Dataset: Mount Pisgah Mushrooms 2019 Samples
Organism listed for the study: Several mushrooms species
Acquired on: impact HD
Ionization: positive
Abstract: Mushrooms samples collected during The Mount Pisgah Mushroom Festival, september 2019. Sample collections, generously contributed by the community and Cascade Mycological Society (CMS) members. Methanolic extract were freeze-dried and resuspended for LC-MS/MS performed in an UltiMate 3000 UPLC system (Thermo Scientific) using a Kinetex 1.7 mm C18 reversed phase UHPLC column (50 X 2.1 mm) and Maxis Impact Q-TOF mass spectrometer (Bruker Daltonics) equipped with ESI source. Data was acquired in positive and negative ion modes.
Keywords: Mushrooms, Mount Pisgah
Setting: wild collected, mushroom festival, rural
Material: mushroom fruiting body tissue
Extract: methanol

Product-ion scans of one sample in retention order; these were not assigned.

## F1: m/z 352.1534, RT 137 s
[136.0390, 100]
[148.0413, 6]
[202.0909, 12]
[220.1035, 49]
[221.1041, 7]
[241.0655, 14]

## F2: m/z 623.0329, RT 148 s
[331.9439, 10]
[393.9634, 22]
[413.9716, 14]
[415.9659, 12]
[455.9824, 15]
[475.9884, 19]
[477.9859, 31]
[540.0041, 87]
[558.0151, 30]
[623.0316, 100]

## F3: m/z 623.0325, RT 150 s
[331.9454, 10]
[393.9638, 24]
[413.9717, 12]
[415.9677, 14]
[455.9830, 16]
[475.9909, 20]
[477.9857, 33]
[540.0043, 93]
[558.0144, 30]
[623.0314, 100]

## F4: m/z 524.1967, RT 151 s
[88.0113, 68]
[120.0566, 45]
[130.0267, 30]
[185.0382, 44]
[200.0544, 32]
[227.0519, 100]
[230.0623, 45]
[246.0607, 30]
[314.0994, 49]
[332.1149, 48]

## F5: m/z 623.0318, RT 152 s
[331.9431, 10]
[393.9635, 19]
[413.9706, 14]
[415.9663, 13]
[455.9810, 17]
[475.9893, 20]
[477.9855, 34]
[540.0042, 89]
[558.0156, 34]
[623.0308, 100]

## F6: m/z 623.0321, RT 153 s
[393.9642, 18]
[413.9727, 10]
[415.9663, 12]
[455.9832, 18]
[475.9890, 20]
[477.9850, 32]
[540.0042, 83]
[541.0062, 10]
[558.0154, 26]
[623.0309, 100]

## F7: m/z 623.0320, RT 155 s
[393.9652, 20]
[413.9722, 15]
[415.9676, 11]
[455.9833, 17]
[475.9886, 17]
[477.9854, 33]
[540.0036, 90]
[541.0063, 11]
[558.0148, 27]
[623.0317, 100]

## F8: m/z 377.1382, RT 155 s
[172.0677, 9]
[200.0636, 6]
[216.0623, 9]
[243.0731, 100]
[244.0777, 16]
[359.1299, 5]
[377.1376, 32]

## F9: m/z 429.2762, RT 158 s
[72.0502, 16]
[112.0609, 19]
[154.0761, 13]
[157.0760, 33]
[182.0736, 24]
[199.1018, 68]
[217.1142, 29]
[231.1531, 21]
[316.1873, 38]
[429.2769, 100]

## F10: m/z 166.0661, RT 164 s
[79.0241, 10]
[84.9305, 29]
[91.0243, 7]
[93.0387, 8]
[95.0225, 7]
[103.0281, 66]
[105.0177, 12]
[120.0563, 100]
[121.0586, 12]
[124.0605, 6]

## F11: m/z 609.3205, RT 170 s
[607.3419, 100]
[609.3214, 18]

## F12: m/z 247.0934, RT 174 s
[118.0397, 24]
[130.0414, 36]
[132.0579, 35]
[142.0428, 22]
[144.0587, 19]
[146.0374, 76]
[159.0708, 100]
[160.0737, 16]
[170.0399, 41]
[188.0514, 68]

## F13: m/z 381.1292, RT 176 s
[147.0213, 5]
[149.0011, 13]
[167.0134, 5]
[175.0560, 29]
[187.0568, 100]
[188.0605, 12]
[193.0677, 11]
[205.0703, 10]
[221.0152, 5]
[243.1232, 18]

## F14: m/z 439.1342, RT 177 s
[183.0565, 6]
[214.0487, 5]
[232.0550, 15]
[301.1291, 37]
[302.1334, 7]
[333.1010, 4]
[419.2253, 4]
[437.1703, 4]
[437.2316, 100]

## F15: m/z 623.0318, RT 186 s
[331.9444, 10]
[393.9631, 24]
[413.9700, 13]
[415.9672, 13]
[455.9828, 18]
[475.9902, 18]
[477.9862, 34]
[540.0044, 86]
[558.0145, 31]
[623.0319, 100]

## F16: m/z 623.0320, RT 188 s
[351.9514, 9]
[393.9646, 19]
[413.9705, 14]
[415.9675, 11]
[455.9830, 16]
[475.9905, 20]
[477.9856, 35]
[540.0046, 94]
[558.0156, 30]
[623.0318, 100]

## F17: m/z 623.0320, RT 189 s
[331.9448, 12]
[393.9640, 19]
[413.9704, 13]
[415.9674, 13]
[455.9822, 18]
[475.9904, 21]
[477.9860, 31]
[540.0045, 88]
[558.0152, 30]
[623.0325, 100]

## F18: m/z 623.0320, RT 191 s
[331.9444, 11]
[393.9634, 21]
[413.9708, 13]
[415.9660, 14]
[455.9846, 18]
[475.9895, 18]
[477.9850, 38]
[540.0042, 86]
[558.0153, 28]
[623.0315, 100]

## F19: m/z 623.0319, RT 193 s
[331.9450, 9]
[393.9650, 15]
[413.9707, 11]
[415.9662, 9]
[455.9845, 12]
[475.9892, 17]
[477.9866, 29]
[540.0038, 79]
[558.0158, 27]
[623.0315, 100]

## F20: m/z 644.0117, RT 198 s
[245.0628, 100]
[246.0638, 7]
[257.0563, 17]
[275.0707, 11]
[277.0739, 6]
[279.0578, 8]
[440.1579, 9]
[441.1690, 13]
[443.1508, 12]
[644.0126, 12]

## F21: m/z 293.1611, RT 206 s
[81.0415, 7]
[107.0612, 9]
[119.0614, 6]
[124.0151, 6]
[203.0799, 5]
[218.1010, 18]
[246.0978, 5]
[275.1488, 13]
[291.1411, 7]
[293.1602, 100]

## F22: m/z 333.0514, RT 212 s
[119.0601, 5]
[153.0011, 5]
[167.0137, 17]
[179.0185, 6]
[197.1139, 4]
[209.0257, 4]
[231.0510, 9]
[259.0455, 9]
[287.0431, 15]
[333.0502, 100]

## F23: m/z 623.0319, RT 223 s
[331.9455, 10]
[393.9643, 20]
[413.9702, 10]
[415.9674, 12]
[455.9818, 16]
[475.9894, 20]
[477.9866, 33]
[540.0038, 85]
[558.0146, 27]
[623.0314, 100]

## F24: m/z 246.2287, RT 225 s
[70.0348, 4]
[88.0479, 15]
[102.0669, 3]
[106.0601, 11]
[107.0587, 2]
[184.1856, 2]
[202.2004, 4]
[228.2162, 21]
[229.2197, 3]
[246.2282, 100]

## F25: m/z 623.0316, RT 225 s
[393.9633, 14]
[413.9705, 11]
[415.9673, 9]
[455.9847, 12]
[475.9885, 16]
[477.9857, 29]
[540.0037, 76]
[541.0061, 9]
[558.0156, 27]
[623.0309, 100]

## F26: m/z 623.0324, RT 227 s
[393.9633, 19]
[413.9709, 13]
[415.9661, 14]
[455.9836, 16]
[475.9903, 21]
[477.9857, 33]
[540.0034, 89]
[541.0066, 10]
[558.0153, 28]
[623.0309, 100]

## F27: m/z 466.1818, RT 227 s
[124.0158, 65]
[131.0635, 11]
[137.0367, 100]
[138.0427, 8]
[151.0563, 11]
[159.0609, 10]
[189.0747, 8]
[201.0742, 18]
[219.0852, 12]
[466.1855, 10]

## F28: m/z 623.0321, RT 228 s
[331.9438, 11]
[393.9642, 20]
[413.9719, 14]
[415.9676, 12]
[455.9828, 20]
[475.9908, 21]
[477.9856, 32]
[540.0039, 93]
[558.0138, 34]
[623.0316, 100]

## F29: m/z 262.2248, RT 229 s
[88.0472, 20]
[118.0609, 5]
[143.0638, 5]
[214.2008, 100]
[215.2045, 20]
[262.2220, 19]

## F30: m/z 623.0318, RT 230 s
[331.9446, 10]
[393.9644, 19]
[413.9700, 10]
[415.9673, 11]
[455.9828, 17]
[475.9895, 18]
[477.9855, 35]
[540.0037, 84]
[558.0140, 26]
[623.0319, 100]

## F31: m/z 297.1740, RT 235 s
[145.0796, 100]
[169.0809, 26]
[195.0999, 52]
[196.1065, 21]
[209.1151, 19]
[236.1393, 41]
[237.1463, 18]
[251.1659, 42]
[282.1507, 23]
[297.1736, 38]

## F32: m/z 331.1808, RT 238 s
[143.0626, 10]
[145.0419, 11]
[157.0793, 11]
[171.0603, 20]
[188.0649, 11]
[203.0900, 100]
[204.0949, 11]
[215.0900, 18]
[229.1074, 10]
[331.1795, 24]

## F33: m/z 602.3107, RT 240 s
[162.0012, 6]
[277.2040, 10]
[293.1984, 21]
[295.2152, 8]
[309.1732, 8]
[352.2190, 18]
[455.2538, 100]
[456.2563, 25]
[527.2796, 9]
[602.3134, 7]

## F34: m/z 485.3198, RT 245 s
[150.0440, 20]
[269.1765, 7]
[328.2276, 46]
[329.2270, 11]
[357.2322, 100]
[358.2367, 31]
[359.2452, 20]
[482.2910, 36]
[483.2999, 34]
[485.3209, 87]

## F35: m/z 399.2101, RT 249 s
[95.0591, 7]
[171.0988, 8]
[183.0971, 7]
[185.0777, 100]
[186.0819, 19]
[187.0942, 12]
[199.0942, 18]
[211.0965, 8]
[281.1773, 11]
[357.1978, 6]

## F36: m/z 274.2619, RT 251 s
[70.0346, 2]
[88.0477, 6]
[102.0652, 3]
[106.0597, 7]
[212.2201, 1]
[230.2316, 3]
[256.2497, 19]
[257.2533, 2]
[274.2614, 100]

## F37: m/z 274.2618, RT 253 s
[70.0343, 4]
[88.0476, 10]
[93.0442, 1]
[102.0653, 5]
[106.0605, 11]
[212.2207, 2]
[230.2329, 3]
[256.2490, 17]
[257.2513, 3]
[274.2615, 100]

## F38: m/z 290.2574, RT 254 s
[88.0478, 23]
[118.0620, 10]
[242.2336, 100]
[243.2365, 14]
[272.2461, 6]
[290.2579, 46]

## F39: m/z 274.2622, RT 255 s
[88.0476, 10]
[91.0252, 6]
[105.0463, 4]
[106.0590, 5]
[130.9772, 4]
[155.0602, 3]
[179.1244, 3]
[230.2311, 4]
[256.2492, 22]
[274.2617, 100]

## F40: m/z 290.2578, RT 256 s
[88.0476, 17]
[116.0444, 5]
[242.2337, 100]
[243.2373, 11]
[272.2487, 5]
[290.2563, 33]

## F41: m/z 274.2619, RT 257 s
[86.0326, 9]
[100.0499, 13]
[106.0610, 6]
[118.0603, 6]
[212.2201, 8]
[254.2332, 100]
[255.2389, 9]
[256.2448, 9]
[272.2451, 16]
[274.2613, 60]

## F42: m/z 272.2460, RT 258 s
[86.0336, 5]
[88.0455, 12]
[100.0486, 19]
[122.9815, 5]
[124.0620, 5]
[149.0749, 7]
[230.2290, 5]
[254.2337, 100]
[255.2360, 18]
[272.2465, 25]

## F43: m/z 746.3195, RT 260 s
[99.0283, 15]
[105.0450, 8]
[145.0382, 100]
[177.0147, 12]
[181.0417, 11]
[199.0542, 33]
[274.0901, 36]
[296.0749, 9]
[415.2055, 9]
[622.0266, 19]

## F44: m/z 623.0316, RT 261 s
[331.9446, 10]
[393.9635, 18]
[413.9725, 11]
[415.9660, 14]
[455.9828, 16]
[475.9891, 19]
[477.9845, 37]
[540.0040, 91]
[558.0161, 29]
[623.0310, 100]

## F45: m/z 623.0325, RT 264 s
[393.9651, 16]
[413.9735, 10]
[415.9669, 9]
[455.9833, 15]
[475.9908, 17]
[477.9857, 32]
[540.0043, 79]
[541.0060, 9]
[558.0156, 25]
[623.0317, 100]

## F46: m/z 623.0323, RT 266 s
[331.9442, 11]
[393.9637, 20]
[413.9694, 15]
[415.9662, 13]
[455.9828, 17]
[475.9903, 17]
[477.9848, 38]
[540.0040, 84]
[558.0154, 29]
[623.0314, 100]

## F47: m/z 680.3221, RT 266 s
[99.0284, 11]
[130.0266, 10]
[145.0390, 100]
[181.0409, 10]
[194.0158, 13]
[199.0539, 38]
[256.0800, 10]
[274.0901, 18]
[323.0687, 12]
[622.0276, 27]

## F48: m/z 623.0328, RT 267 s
[393.9633, 20]
[413.9704, 12]
[415.9696, 13]
[455.9835, 19]
[475.9926, 22]
[477.9860, 32]
[540.0040, 85]
[541.0081, 9]
[558.0144, 30]
[623.0325, 100]

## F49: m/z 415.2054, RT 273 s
[107.0598, 10]
[119.0612, 100]
[120.0644, 15]
[135.0578, 17]

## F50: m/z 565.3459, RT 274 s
[84.0521, 28]
[374.1979, 27]
[425.3098, 20]
[443.3206, 18]
[471.3175, 100]
[472.3219, 38]
[503.3461, 86]
[504.3469, 24]
[547.3371, 43]
[565.3462, 20]

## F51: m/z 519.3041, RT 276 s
[86.0318, 56]
[179.0626, 27]
[208.0438, 22]
[312.2224, 14]
[340.2178, 25]
[370.2658, 27]
[397.2780, 25]
[408.2476, 14]
[425.2738, 100]
[426.2762, 30]

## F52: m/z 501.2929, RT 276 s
[86.0316, 100]
[179.0634, 32]
[208.0433, 25]
[237.0725, 25]
[370.2296, 35]
[381.2816, 57]
[388.2421, 21]
[397.2791, 35]
[425.2736, 99]
[426.2766, 40]

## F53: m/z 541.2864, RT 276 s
[135.0298, 20]
[220.0656, 6]
[263.0512, 5]
[264.0582, 5]
[447.2566, 6]
[465.2681, 5]
[479.2852, 11]
[482.2719, 13]
[497.2952, 6]
[541.2856, 100]

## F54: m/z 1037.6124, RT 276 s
[86.0312, 25]
[340.2171, 23]
[408.2447, 27]
[425.2724, 100]
[426.2800, 33]
[457.3058, 42]
[501.2970, 37]
[502.2906, 15]
[541.2853, 35]
[563.2661, 16]

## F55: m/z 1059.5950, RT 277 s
[517.2862, 10]
[539.2566, 5]
[540.2717, 5]
[541.2859, 100]
[542.2865, 24]
[543.2878, 10]
[563.2714, 8]

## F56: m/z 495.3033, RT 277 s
[86.0315, 26]
[193.0427, 13]
[208.0444, 17]
[303.1950, 24]
[316.2177, 23]
[346.2652, 55]
[347.2674, 16]
[373.2782, 32]
[401.2724, 100]
[402.2759, 32]

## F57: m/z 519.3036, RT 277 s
[135.0299, 20]
[220.0658, 5]
[264.0586, 6]
[425.2753, 6]
[441.2706, 4]
[455.2833, 13]
[456.2827, 4]
[458.2708, 19]
[473.2946, 6]
[517.2864, 100]

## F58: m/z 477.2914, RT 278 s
[86.0318, 20]
[193.0432, 20]
[237.0713, 26]
[288.2227, 18]
[303.1962, 21]
[306.2691, 20]
[316.2175, 19]
[373.2763, 49]
[401.2732, 100]
[402.2767, 41]

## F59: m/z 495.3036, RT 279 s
[86.0315, 40]
[193.0425, 19]
[208.0437, 25]
[303.1976, 15]
[316.2168, 20]
[346.2638, 62]
[347.2671, 15]
[373.2775, 40]
[401.2717, 100]
[402.2749, 35]

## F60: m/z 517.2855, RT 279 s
[104.0812, 4]
[135.0293, 5]
[184.0546, 13]
[337.2641, 15]
[443.2347, 7]
[515.2589, 100]

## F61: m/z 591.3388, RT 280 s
[70.0356, 12]
[112.0613, 18]
[337.2626, 7]
[488.3353, 7]
[497.3111, 8]
[503.3570, 7]
[532.3173, 14]
[547.3487, 31]
[548.3450, 11]
[591.3373, 100]

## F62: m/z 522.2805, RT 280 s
[81.0407, 6]
[95.0586, 10]
[109.0758, 5]
[121.0789, 5]
[137.1103, 4]
[337.2643, 100]
[338.2678, 27]
[350.2611, 5]

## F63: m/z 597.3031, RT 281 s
[95.0581, 10]
[98.9575, 9]
[154.9904, 22]
[173.0021, 6]
[261.0217, 5]
[263.2243, 9]
[264.2295, 6]
[317.0550, 5]
[337.2645, 100]
[338.2693, 24]

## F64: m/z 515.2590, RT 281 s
[86.0312, 8]
[93.0433, 7]
[184.0572, 12]
[263.2287, 5]
[381.2974, 7]
[425.2706, 5]
[441.2749, 5]
[454.2685, 6]
[513.2432, 39]
[515.2588, 100]

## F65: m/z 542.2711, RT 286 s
[411.2295, 8]
[412.2347, 5]
[436.2707, 5]
[445.2639, 6]
[448.2394, 6]
[457.2256, 5]
[483.2566, 8]
[498.2790, 11]
[499.2802, 5]
[542.2697, 100]

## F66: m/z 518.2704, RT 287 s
[86.0315, 13]
[179.0636, 10]
[184.0550, 100]
[208.0442, 10]
[342.2332, 16]
[372.2820, 16]
[399.2947, 17]
[427.2902, 61]
[428.2928, 15]
[518.2700, 42]

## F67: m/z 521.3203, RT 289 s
[86.0318, 38]
[179.0626, 19]
[207.0602, 14]
[208.0441, 23]
[315.1965, 16]
[342.2328, 24]
[372.2818, 30]
[399.2946, 26]
[427.2899, 100]
[428.2934, 32]

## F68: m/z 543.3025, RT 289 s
[135.0302, 26]
[220.0659, 6]
[263.0511, 5]
[449.2720, 7]
[455.3202, 5]
[467.2845, 6]
[481.2990, 18]
[484.2889, 15]
[485.2906, 6]
[543.3016, 100]

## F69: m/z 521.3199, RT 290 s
[86.0342, 5]
[86.0683, 5]
[104.0812, 17]
[124.9764, 5]
[184.0549, 100]
[208.0413, 5]
[427.2883, 7]
[428.2935, 5]

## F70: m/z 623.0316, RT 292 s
[392.2538, 18]
[393.9632, 20]
[413.9697, 14]
[415.9666, 14]
[455.9832, 22]
[475.9910, 22]
[477.9862, 39]
[540.0043, 86]
[558.0157, 32]
[623.0311, 100]

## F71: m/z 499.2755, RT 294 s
[86.0317, 18]
[193.0420, 24]
[208.0422, 19]
[348.2814, 65]
[403.2886, 100]
[404.2880, 33]
[421.3008, 100]
[422.3016, 26]
[434.2830, 37]
[437.2688, 18]

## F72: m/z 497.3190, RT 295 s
[86.0315, 24]
[193.0437, 43]
[318.2329, 17]
[348.2813, 72]
[349.2870, 18]
[403.2896, 92]
[404.2914, 36]
[421.3008, 100]
[422.3043, 28]
[434.2837, 27]

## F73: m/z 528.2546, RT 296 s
[135.0934, 12]
[382.1958, 10]
[390.2317, 14]
[411.2292, 15]
[422.2620, 31]
[452.2320, 11]
[467.2600, 8]
[484.2610, 39]
[485.2642, 17]
[528.2560, 100]

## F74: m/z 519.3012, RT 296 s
[135.0285, 25]
[166.0679, 16]
[208.0457, 19]
[337.2630, 20]
[444.3077, 40]
[445.3076, 14]
[460.2861, 31]
[475.3118, 15]
[517.2711, 42]
[519.3015, 100]

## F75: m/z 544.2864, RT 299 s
[337.2612, 4]
[413.2465, 8]
[450.2588, 4]
[457.2297, 11]
[482.2813, 7]
[483.2820, 4]
[485.2755, 7]
[500.2929, 14]
[501.3036, 4]
[544.2859, 100]

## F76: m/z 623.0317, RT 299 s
[393.9640, 15]
[413.9684, 12]
[415.9656, 11]
[455.9831, 16]
[475.9885, 17]
[477.9860, 30]
[540.0043, 87]
[541.0092, 10]
[558.0147, 26]
[623.0317, 100]

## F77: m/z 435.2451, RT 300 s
[81.0402, 10]
[95.0584, 16]
[98.9576, 20]
[109.0758, 7]
[123.0927, 7]
[154.9902, 15]
[173.0020, 7]
[263.2231, 11]
[337.2647, 100]
[338.2671, 23]

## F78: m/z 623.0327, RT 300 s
[331.9464, 8]
[393.9658, 17]
[413.9704, 13]
[415.9663, 13]
[455.9833, 15]
[475.9911, 15]
[477.9852, 34]
[540.0056, 84]
[558.0171, 26]
[623.0320, 100]

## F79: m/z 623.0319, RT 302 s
[331.9443, 13]
[393.9641, 16]
[413.9707, 12]
[415.9673, 14]
[455.9831, 20]
[475.9914, 19]
[477.9851, 35]
[540.0042, 92]
[558.0159, 32]
[623.0326, 100]

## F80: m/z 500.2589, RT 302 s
[84.0528, 6]
[236.1347, 100]
[237.1377, 8]
[425.1614, 7]
[438.2585, 7]
[439.2870, 7]
[440.3058, 6]
[480.3626, 11]
[497.2502, 9]
[498.3758, 54]

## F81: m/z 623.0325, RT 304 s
[393.9632, 16]
[413.9713, 10]
[415.9666, 13]
[455.9841, 13]
[475.9879, 16]
[477.9852, 32]
[540.0032, 79]
[541.0068, 10]
[558.0136, 29]
[623.0316, 100]

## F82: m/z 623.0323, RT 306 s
[393.9638, 15]
[413.9706, 10]
[415.9676, 13]
[455.9831, 17]
[475.9883, 17]
[477.9857, 31]
[540.0035, 87]
[541.0071, 7]
[558.0130, 26]
[623.0314, 100]

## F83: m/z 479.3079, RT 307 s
[86.0308, 100]
[95.0582, 37]
[109.0770, 20]
[121.0768, 24]
[145.0780, 24]
[194.0268, 19]
[330.2663, 18]
[342.2689, 22]
[358.2701, 27]
[416.2710, 24]

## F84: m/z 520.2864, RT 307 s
[86.0315, 8]
[95.0587, 6]
[109.0781, 7]
[184.0553, 14]
[313.2639, 9]
[331.1860, 14]
[349.1964, 7]
[433.2249, 11]
[457.3002, 100]
[458.3000, 23]

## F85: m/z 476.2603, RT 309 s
[86.0317, 35]
[95.0577, 20]
[124.0517, 23]
[150.0699, 34]
[152.0492, 25]
[164.0509, 42]
[245.2109, 22]
[330.2700, 72]
[358.2646, 100]
[441.2164, 32]

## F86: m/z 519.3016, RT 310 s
[186.0221, 4]
[339.2789, 12]
[457.2991, 100]
[458.3023, 30]

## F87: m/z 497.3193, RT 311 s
[86.0317, 11]
[152.0501, 20]
[164.0500, 19]
[245.2104, 14]
[330.2708, 41]
[331.2732, 17]
[358.2663, 100]
[359.2697, 28]
[390.2919, 14]
[462.2817, 25]

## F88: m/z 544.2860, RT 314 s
[109.0757, 5]
[249.0435, 5]
[482.2844, 100]
[483.2903, 29]
[484.2879, 8]
[544.2836, 4]

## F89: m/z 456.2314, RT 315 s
[95.0584, 10]
[105.0438, 11]
[109.0767, 6]
[114.0293, 6]
[135.0922, 6]
[139.0153, 7]
[142.0256, 6]
[155.0114, 8]
[386.1884, 12]
[456.2305, 100]

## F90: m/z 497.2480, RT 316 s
[81.0404, 7]
[86.0324, 15]
[95.0581, 5]
[124.0496, 6]
[162.0801, 5]
[194.0234, 6]
[198.0227, 5]
[359.2691, 4]
[417.2755, 7]
[497.2464, 100]

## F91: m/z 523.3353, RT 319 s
[150.0700, 26]
[164.0505, 39]
[271.2292, 38]
[356.2881, 59]
[384.2823, 100]
[385.2853, 38]
[458.2827, 79]
[459.2871, 42]
[470.2853, 31]
[488.2969, 51]

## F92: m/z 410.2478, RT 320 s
[147.9810, 50]
[165.9934, 97]
[180.0110, 20]
[184.0057, 100]
[198.0215, 58]
[258.2084, 19]
[288.2193, 21]
[314.1997, 18]
[316.2159, 41]
[318.2332, 37]

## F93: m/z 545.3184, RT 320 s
[128.0470, 6]
[131.0597, 6]
[172.0407, 8]
[220.0459, 8]
[222.0608, 12]
[440.2736, 7]
[483.3156, 100]
[484.3188, 40]
[543.2642, 11]
[543.3430, 7]

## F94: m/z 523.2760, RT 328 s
[164.0497, 9]
[197.0723, 9]
[271.2308, 10]
[356.2858, 16]
[384.2841, 14]
[459.3156, 100]
[460.3161, 21]
[479.2826, 37]
[480.2900, 20]
[521.3107, 10]

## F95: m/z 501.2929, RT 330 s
[150.0697, 13]
[164.0497, 14]
[220.0450, 24]
[222.0607, 15]
[266.0525, 17]
[332.2824, 43]
[360.2811, 100]
[361.2847, 19]
[392.3077, 22]
[499.2629, 15]

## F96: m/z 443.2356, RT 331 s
[95.0588, 10]
[201.0869, 9]
[367.2173, 100]
[368.2202, 34]
[369.2236, 7]
[383.1829, 52]
[384.1852, 17]
[401.1917, 44]
[402.1977, 17]
[443.2343, 83]

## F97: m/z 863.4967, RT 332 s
[367.2166, 24]
[368.2201, 6]
[443.2352, 100]
[444.2386, 28]

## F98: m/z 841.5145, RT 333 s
[95.0583, 40]
[109.0759, 34]
[121.0769, 29]
[135.0941, 34]
[325.2068, 39]
[343.2178, 28]
[345.2334, 58]
[353.2023, 28]
[371.2135, 42]
[389.2253, 100]

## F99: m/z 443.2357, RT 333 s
[95.0587, 10]
[340.3131, 8]
[367.2174, 100]
[368.2199, 33]
[383.1813, 43]
[384.1858, 20]
[401.1938, 54]
[402.1974, 22]
[425.2253, 8]
[443.2347, 73]

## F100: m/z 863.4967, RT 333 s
[367.2163, 28]
[368.2218, 6]
[443.2350, 100]
[444.2391, 27]
[445.2426, 5]
